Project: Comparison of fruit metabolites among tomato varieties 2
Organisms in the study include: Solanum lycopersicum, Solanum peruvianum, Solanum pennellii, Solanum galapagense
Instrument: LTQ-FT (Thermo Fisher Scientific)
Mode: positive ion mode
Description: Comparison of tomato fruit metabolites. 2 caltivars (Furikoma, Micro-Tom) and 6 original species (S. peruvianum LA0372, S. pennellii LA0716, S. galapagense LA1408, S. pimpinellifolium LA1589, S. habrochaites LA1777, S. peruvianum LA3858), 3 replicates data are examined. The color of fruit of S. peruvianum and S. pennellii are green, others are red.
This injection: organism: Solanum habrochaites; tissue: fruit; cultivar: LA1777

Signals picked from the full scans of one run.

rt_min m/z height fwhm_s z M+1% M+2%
0.09 308.001 4.6e5 8 - - -
0.19 308.001 4.7e5 17 - - -
0.24 311.997 1.3e5 12 - - -
0.42 235.181 2.5e5 6 - - -
0.57 309.999 3.9e5 11 1 13 34
0.67 311.996 1.5e5 12 1 11 -
0.67 810.396 9.9e4 9 - - -
0.82 610.287 3.1e5 27 1 48 -
0.85 308.001 9.5e5 27 1 11 85
0.85 811.424 7.3e5 9 - - -
0.85 610.287 6.7e5 8 1 22 -
0.85 235.181 4.5e5 41 1 12 -
0.85 311.996 2.7e5 7 - - -
0.85 810.898 1.4e5 6 - - -
0.85 609.292 1.2e5 20 - - -
0.85 267.952 9.7e4 12 - - -
0.85 265.955 9.7e4 45 - - -
0.85 378.036 9.2e4 54 1 17 27
0.85 376.039 8.5e4 8 - - -
0.85 818.921 8.4e4 29 - - -
0.85 540.614 7.1e4 6 3 75 -
0.97 309.998 6.7e5 9 1 7 18
0.97 265.954 9.1e4 12 - - -
0.97 810.380 9.0e4 8 2 70 -
0.97 267.951 8.4e4 22 - - -
0.97 311.001 7.8e4 14 - - -
1.00 308.001 4.3e5 9 - - -
1.24 308.001 7.1e5 15 1 6 88
1.24 265.955 7.5e4 12 - - -
1.40 235.181 2.7e5 6 - - -
1.47 235.181 2.5e5 14 - - -
1.57 308.001 4.7e5 23 - - -
1.65 609.288 9.1e5 9 - - -
1.65 810.930 5.2e5 8 - - -
1.65 308.003 3.8e5 8 - - -
1.65 310.000 3.8e5 8 - - -
1.65 311.997 1.2e5 9 - - -
1.75 235.181 2.8e5 11 1 13 -
1.80 308.001 5.8e5 18 1 10 61
1.85 609.287 8.5e5 8 1 36 -
